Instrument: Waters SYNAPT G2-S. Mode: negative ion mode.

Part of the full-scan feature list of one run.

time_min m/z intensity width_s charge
8.30 1168.860 4.7e3 4 1
8.30 475.267 3.7e3 4 -
8.32 567.292 1.1e4 5 1
8.32 251.131 4.7e3 8 1
8.34 501.320 1.0e5 4 1
8.34 569.307 3.4e4 6 1
8.34 293.086 9.7e3 5 1
8.35 617.271 8.4e3 5 1
8.35 371.207 5.9e3 4 -
8.35 448.306 5.5e3 3 -
8.37 313.157 6.1e3 8 1
8.37 329.152 4.0e3 8 1
8.39 395.310 1.6e6 4 1
8.39 463.297 1.9e5 4 1
8.39 441.315 9.4e4 4 1
8.39 881.593 1.7e4 4 -
8.39 531.284 1.7e4 6 1
8.39 453.268 1.2e4 4 1
8.39 394.303 7.1e3 4 -
8.39 599.270 7.1e3 6 1
8.39 1176.865 6.2e3 4 -
8.39 535.226 5.2e3 4 -
8.39 491.297 3.6e3 4 -
8.40 391.284 1.3e4 5 1
8.48 267.114 4.4e4 4 1
8.50 499.305 6.4e3 5 1
8.52 631.347 5.4e3 4 1
8.57 257.176 1.0e4 4 -
8.57 307.158 4.6e3 7 1
8.57 279.158 4.4e3 4 -
8.59 498.929 2.1e5 5 1
8.59 281.139 5.2e3 4 -
8.60 267.114 4.1e4 4 1
8.63 471.311 5.0e3 5 -
8.65 595.287 3.6e4 5 1
8.67 619.287 1.1e6 5 1
8.67 687.274 3.0e4 5 1
8.67 643.287 2.3e4 6 1
8.67 384.221 1.7e4 5 1
8.67 542.251 6.0e3 4 1
